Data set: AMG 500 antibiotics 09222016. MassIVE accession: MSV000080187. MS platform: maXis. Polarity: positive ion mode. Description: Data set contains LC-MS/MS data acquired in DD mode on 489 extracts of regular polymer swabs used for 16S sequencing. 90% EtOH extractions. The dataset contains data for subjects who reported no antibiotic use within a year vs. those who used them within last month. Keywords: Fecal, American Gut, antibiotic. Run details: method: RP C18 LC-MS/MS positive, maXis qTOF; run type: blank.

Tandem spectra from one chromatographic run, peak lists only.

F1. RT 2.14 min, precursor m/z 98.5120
96.0081 100
87.0026 33
95.0110 12

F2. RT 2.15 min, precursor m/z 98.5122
96.0096 100
87.0035 66
90.9448 20
95.0101 15
85.0191 12

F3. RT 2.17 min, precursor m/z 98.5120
96.0090 100
87.0038 67
95.0168 10
88.0084 8
97.0098 7

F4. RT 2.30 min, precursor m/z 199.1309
199.1306 100
128.9504 30
176.9729 30
114.9722 29
146.9622 22
158.9670 22
183.1464 18
133.9743 16
158.0017 11
152.1173 10
153.9567 10
174.9734 10
194.9923 9
125.0025 9
159.9693 8
76.9266 7
135.1170 6
156.9671 6

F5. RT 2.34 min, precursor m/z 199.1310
199.1309 100
158.9601 44
146.9647 32
176.9753 22
128.9526 19
135.9437 18
115.9729 10
154.0851 10
95.0847 9
114.9713 8
125.9602 8
174.9852 8
194.9865 8
80.9474 8
156.1363 7
153.9575 7
192.9879 7
135.0820 6

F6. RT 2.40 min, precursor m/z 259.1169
259.1150 100
107.0896 4
206.0500 4
253.8490 4
103.0784 4
231.0595 4
123.0813 3
204.0005 3
155.1296 3
83.0861 3
95.0482 3
256.2223 3
254.8876 3
194.9257 3
145.1266 3
222.1464 2
214.9324 2
254.9597 2

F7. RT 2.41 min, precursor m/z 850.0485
807.9895 100
809.0150 23
675.9827 17
451.9599 12
246.9172 10
564.9684 9
258.9593 8
436.9490 8
583.9720 8
245.9358 8
388.8344 8
212.9462 7
443.6753 7
247.9199 7
461.9506 7
770.7045 7
225.9334 7
231.9536 7

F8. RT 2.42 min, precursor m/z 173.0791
173.0802 100
150.0146 11
148.9776 6
122.0165 4
87.0462 4
149.9346 4
150.0790 4
155.1105 4
113.0582 3
123.0233 3
108.9585 3
130.9667 3
157.1422 3
150.9017 2
128.9551 2
131.9976 2
150.9289 2
167.0219 2

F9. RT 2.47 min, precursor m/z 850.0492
807.9985 100
808.9997 17
675.9863 13
245.9361 11
850.0464 11
246.9222 9
563.9752 9
243.9452 8
185.9507 8
182.9626 7
299.9266 6
694.0040 5
183.9452 5
696.0149 5
791.0211 5
151.9960 4
357.2286 4
455.1133 4

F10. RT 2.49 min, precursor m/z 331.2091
331.2095 100
159.0117 15
301.7055 14
167.9220 13
309.8404 13
239.2819 12
286.8684 12
329.6873 12
96.0860 11
87.0435 11
223.0730 11
225.9411 9
227.1985 9
238.1429 9
288.9940 8
301.1677 8
264.9603 6
328.2492 6

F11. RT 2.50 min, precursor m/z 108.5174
87.0057 100
96.0096 87
86.0071 23
95.0126 15
78.0033 12
99.9502 7
104.0185 7
106.9079 4
105.0141 2

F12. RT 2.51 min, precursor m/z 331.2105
331.2107 100
329.1696 11
265.0314 9
285.8818 7
242.0584 7
279.9514 7
203.0580 6
292.1125 6
142.0094 6
227.1992 6
315.2577 6
283.9177 5
239.9884 4

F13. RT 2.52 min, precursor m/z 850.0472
808.0022 100
850.0448 15
809.0032 13
563.9603 9
675.9702 7
245.9355 6
319.9333 5
175.9906 5
167.9377 5
174.0000 5
185.9555 5
695.9960 5
349.9825 4
649.7975 4
183.9600 4
246.9285 4
266.9000 4
268.9238 4

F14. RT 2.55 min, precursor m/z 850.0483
807.9966 100
675.9743 14
809.0047 13
245.9366 10
247.9352 9
655.9556 7
154.9990 7
185.9489 7
210.9223 7
372.9893 6
563.9787 6
163.9805 6
164.9587 6
199.0079 5
339.9288 5
564.6912 5
227.9226 5
719.8596 5

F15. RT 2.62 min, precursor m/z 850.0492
808.0023 100
809.0032 17
850.0411 12
675.9867 11
693.9996 8
431.9412 7
332.9818 7
271.9255 6
656.0001 6
314.9065 6
317.9438 6
245.9412 6
164.9619 6
451.9557 5
254.9701 5
256.9688 5
340.9316 5
202.1107 4

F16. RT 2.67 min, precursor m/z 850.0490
807.9968 100
850.0396 21
675.9821 20
808.9989 18
245.9372 16
694.0052 10
247.9306 9
175.9847 9
229.0759 6
246.9104 6
295.9430 6
185.9404 6
182.9802 6
441.9918 6
772.7361 6
228.9081 5
244.9223 5
330.1415 5

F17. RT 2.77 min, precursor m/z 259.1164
259.1141 100
139.0141 5
202.8725 4
230.2428 3
226.8984 3

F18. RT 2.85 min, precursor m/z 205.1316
205.1327 100
178.1188 23
181.1031 12
171.0322 9
202.0634 8
176.9707 7
179.0371 7
147.9833 6

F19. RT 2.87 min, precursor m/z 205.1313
205.1327 100
178.1207 48
196.1306 12
123.0861 6
128.9516 6
140.0270 6
162.0088 6
142.9959 5

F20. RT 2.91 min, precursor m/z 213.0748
213.0719 100
200.1099 11
119.0801 8
181.0360 7
164.0150 7
129.0943 6
204.1368 6
167.9534 5
76.9298 4
133.0851 4

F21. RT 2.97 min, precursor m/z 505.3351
505.3360 100
503.3198 25
177.1140 5
275.9619 4
219.0202 3
89.0592 3
133.0765 3
140.9585 3
431.9951 3
113.0040 3
143.0797 2
115.0329 2
380.1944 2
99.9833 2
398.9178 2
503.2703 2
503.6134 2
502.7601 2

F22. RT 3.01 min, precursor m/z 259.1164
259.1161 100
192.0813 6
172.9922 5
197.1446 4
133.1035 3
236.9495 3
226.8870 3

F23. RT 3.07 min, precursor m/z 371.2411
371.2406 100
99.0466 12
119.0879 11
369.3226 11
172.1238 11
327.8517 9
79.0543 8
335.2632 8
161.1283 8
207.0179 8
270.9540 7
305.1372 7
173.0775 7
329.1936 7
177.1651 6
323.1180 5
305.8674 5
309.2029 5

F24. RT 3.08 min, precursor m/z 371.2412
371.2404 100
281.0500 10
119.0819 10
136.9326 10
168.9957 10
103.0608 9
283.1492 9
101.0597 9
327.4017 9
129.0573 7
145.1023 6
231.0989 6
300.0683 6
330.2651 4
118.9765 4

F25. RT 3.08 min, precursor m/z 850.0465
808.0005 100
809.0028 20
850.0469 18
245.9381 14
563.9709 12
247.9369 7
693.9786 7
451.9601 6
676.0070 6
543.9615 5
610.9518 5
462.9874 5
656.9697 5
248.9146 5
327.9800 5
809.9883 5
328.9616 4
129.9855 4

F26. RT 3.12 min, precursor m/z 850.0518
808.0023 100
245.9331 18
809.0004 17
675.9811 14
850.0550 8
185.9493 8
543.9631 6
246.9194 6
295.8871 5
360.9380 5
640.8735 5
319.9341 5
583.9840 5
212.9227 5
258.9465 5
370.9707 5
230.9272 5
344.0375 4

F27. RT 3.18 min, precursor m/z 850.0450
808.0065 100
809.0049 31
675.9828 26
175.9908 17
245.9371 16
249.9070 11
246.9217 11
142.9820 10
151.9952 10
809.9960 10
655.9587 9
787.9196 9
565.7715 8
807.9003 8
212.9115 8
216.9857 7
227.9232 7
112.1118 7

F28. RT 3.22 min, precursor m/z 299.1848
299.1875 100
141.1342 15
297.2654 13
239.1632 12
236.8867 11
95.0513 11
280.2259 10
151.1420 9
257.2533 8
275.8982 8
297.2380 8
281.2433 7
282.2080 7
135.1103 4

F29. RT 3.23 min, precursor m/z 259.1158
259.1169 100
162.9717 6
190.9521 3
140.9022 3

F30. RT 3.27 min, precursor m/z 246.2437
246.2445 100
181.8204 3
191.0694 3
162.9109 3
165.0142 3
227.2148 2
102.0881 2
107.0690 2

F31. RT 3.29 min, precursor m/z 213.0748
213.0729 100
172.0705 11
181.0972 11
172.9546 10
183.1162 9
130.0452 8
210.9319 8
86.0968 8
127.0721 7
158.0456 7
190.9687 7
111.1149 6
121.0971 6
195.1198 5
195.1703 5
97.0610 5

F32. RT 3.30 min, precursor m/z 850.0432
808.0020 100
809.0131 29
675.9798 18
245.9358 11
656.9794 8
246.9184 7
254.9605 7
266.1630 7
421.0175 7
227.9220 7
676.9841 7
236.9681 6
234.9648 6
228.9133 5
238.9677 5
738.9662 5
443.5419 5
563.9783 5

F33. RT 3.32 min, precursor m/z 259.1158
259.1157 100
101.0173 4
146.0227 3
240.2416 3
240.1471 3
123.1162 2
254.9559 2
198.9315 2
173.8403 2
234.9346 2
255.9279 1
256.0905 1

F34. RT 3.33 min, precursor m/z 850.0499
808.0005 100
809.0024 36
675.9760 11
810.0054 11
850.0400 11
563.9655 9
175.9885 8
247.9324 8
543.9557 7
319.9326 6
246.9244 6
266.9292 4
244.8633 4
297.1095 4
368.3618 4
115.0339 4
789.9946 4
625.0021 4

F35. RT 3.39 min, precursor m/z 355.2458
355.2477 100
353.2350 11
97.1051 10
237.1427 9
127.0403 8
99.0815 8
328.8550 8
312.8465 7
241.1996 7
291.1517 7
293.1385 6
86.0959 6
336.1076 6
353.3009 5

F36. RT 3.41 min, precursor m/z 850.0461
808.0006 100
850.0504 15
808.9886 12
243.9491 8
675.9738 7
359.9521 6
317.9503 6
378.9932 5
695.9838 5
246.9021 5
677.9804 5
230.9376 5
563.9622 5
324.9347 5
124.0857 5
383.2247 5
543.9816 5
276.9790 4

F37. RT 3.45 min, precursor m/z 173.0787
173.0780 100
150.0146 12
137.0624 5
131.9257 5
90.9032 4
149.0071 4
159.0427 4
167.9476 4
149.9445 3

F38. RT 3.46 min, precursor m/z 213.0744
213.0732 100
90.0657 27
195.1339 26
183.0583 21
89.0574 19
85.0285 18
119.0815 18
168.9302 17
206.9360 16
201.8356 13
127.1098 12

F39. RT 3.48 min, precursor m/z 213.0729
213.0719 100
195.1247 41
201.1250 32
197.9329 31
149.9455 29
153.1265 22
186.0888 19
153.1645 19
190.9918 19
188.9277 18

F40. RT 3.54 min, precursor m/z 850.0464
807.9996 100
850.0458 18
245.9365 18
675.9844 18
808.9967 12
319.9371 11
543.9587 7
655.9753 7
340.9293 7
708.7819 6
359.9652 6
175.9901 6
235.9463 6
675.2283 6
675.9192 5
695.9761 5
300.7977 5
315.1044 5

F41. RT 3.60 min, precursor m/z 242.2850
242.2863 100
188.9693 11
238.9258 10
160.0902 9
221.0322 9
223.0202 7
92.8807 4

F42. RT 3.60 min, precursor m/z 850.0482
807.9993 100
246.9188 17
809.0067 15
850.0486 14
675.9764 14
244.9196 9
370.9781 9
245.9397 7
263.9162 7
432.9245 7
226.9077 7
670.7649 7
693.9884 6
340.9338 6
488.4911 6
691.9700 6
243.9447 5
383.1190 5

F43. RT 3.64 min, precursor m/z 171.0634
171.0648 100
132.0109 11
146.0200 10
156.1359 9
147.9429 5

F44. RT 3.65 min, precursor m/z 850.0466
437.1949 100
807.9978 46
438.2001 18
415.2141 16
809.0007 12
119.0878 10
850.0528 7
675.9767 7
437.1474 6
246.9263 5
247.9362 5
543.9628 5
165.9440 4
245.9417 4
655.6357 4
243.9131 4
120.0869 3
184.8887 3

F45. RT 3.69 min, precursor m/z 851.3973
437.1928 100
807.9987 54
438.1966 19
809.0123 8
675.9791 6
434.8831 4
583.9784 4
563.9751 4
245.9355 4
693.9741 3
228.9219 3
210.9166 3
439.1958 3
416.2130 3
324.9220 3
543.9638 3
716.9877 3
570.0083 3

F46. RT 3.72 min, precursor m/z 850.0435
807.9969 100
245.9391 22
243.9442 18
246.9340 16
655.9800 14
185.9464 14
808.9640 12
299.9218 12
183.9520 10
254.9742 10
437.1884 10
809.0294 9
850.0489 8
543.9600 7
359.9516 7
357.9502 7
438.1789 6
346.9828 6

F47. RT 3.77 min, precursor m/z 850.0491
807.9921 100
808.9984 18
850.0543 14
245.9359 13
317.9335 7
810.0052 7
175.9875 6
215.0916 6
675.9912 6
543.9550 6
563.9960 5
246.9196 5
299.9263 5
563.9647 5
807.8856 5
676.9580 4
475.9420 4
203.0352 4

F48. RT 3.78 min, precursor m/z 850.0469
807.9984 100
359.9508 13
248.9268 11
675.9893 10
809.0086 8
337.9426 8
245.9434 7
243.9428 7
244.9265 7
431.9479 6
543.9635 6
201.1581 5
92.0250 5
326.9569 4
375.9295 4
563.9613 4
391.9334 4
551.9924 4

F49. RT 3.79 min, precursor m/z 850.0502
808.0009 100
809.0095 13
245.9401 11
543.9609 10
319.9348 8
695.9839 7
248.9171 7
563.9714 6
246.9196 6
196.0020 6
675.9753 6
182.9637 5
244.9336 4
259.0005 4
589.0329 4
223.0019 4
428.3099 4
268.0015 4

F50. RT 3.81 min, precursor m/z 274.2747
274.2766 100
106.0850 7
111.0918 7
89.0633 5
85.1002 5
245.1147 5
172.1686 4
247.0815 4
238.1818 4
226.9051 4
155.1065 4
237.1439 4
218.8696 3

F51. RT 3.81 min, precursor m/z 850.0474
808.0024 100
808.9994 26
245.9381 17
807.9257 17
246.9202 14
543.9672 13
675.9785 9
319.9445 8
236.9569 8
183.9550 8
452.9514 8
243.9464 7
563.9589 7
377.1967 6
92.0336 6
207.9191 6
432.9314 6
182.9787 6

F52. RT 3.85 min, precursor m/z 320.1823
320.1864 100
148.9323 17
171.1423 13
318.2936 13
213.8541 11
290.8869 11
87.0433 10
208.0582 10
249.9319 10
226.9562 9
318.3554 9

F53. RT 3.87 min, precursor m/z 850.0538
808.0043 100
809.0085 26
850.0501 20
563.9636 18
675.9846 13
245.9347 13
227.9279 11
264.9310 7
348.9738 7
451.9625 7
523.9673 6
95.0111 6
211.0211 6
585.0001 6
494.9564 5
543.9692 5
263.9492 5
243.9411 5

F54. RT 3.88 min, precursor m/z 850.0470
807.9957 100
809.0009 23
850.0445 20
245.9408 12
299.9277 10
234.9697 8
243.9432 7
695.9958 6
675.9772 5
320.9135 5
810.0143 5
564.9755 5
359.9510 4
279.9290 4
524.9569 4
392.0500 4
716.9120 4
111.9780 4

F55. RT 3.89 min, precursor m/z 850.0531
808.0017 100
808.9819 19
675.9816 14
248.9142 11
244.9260 11
175.9896 9
234.9653 7
655.9694 5
113.9426 5
245.9388 5
243.9373 5
693.9922 4
217.1066 4
405.7531 4
772.9969 4
480.9877 4
715.6901 4
392.2505 4

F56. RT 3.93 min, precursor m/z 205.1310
205.1331 100
178.1201 24
106.0741 10
186.9590 9
194.9859 8
196.1389 7
135.0795 6

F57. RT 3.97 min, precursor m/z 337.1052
337.1080 100
335.2229 24
303.2941 13
279.8733 11
210.9890 10
289.0142 10
189.1595 9
200.1107 9
191.0343 9
95.0864 8
125.0183 8
151.0947 5
335.1783 4

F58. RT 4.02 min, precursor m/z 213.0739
213.0739 100
101.0336 12
205.9816 12
171.1234 12
89.0573 11
99.0740 10
201.9548 10
184.9421 9
187.2272 6

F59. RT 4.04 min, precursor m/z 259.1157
259.1152 100
115.0620 4
111.0451 4
192.9186 3
85.0982 3
81.0692 3
164.9436 2
240.2691 2
105.0316 2
234.8695 2

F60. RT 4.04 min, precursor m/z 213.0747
213.0733 100
151.0968 14
210.9332 14
200.9207 14
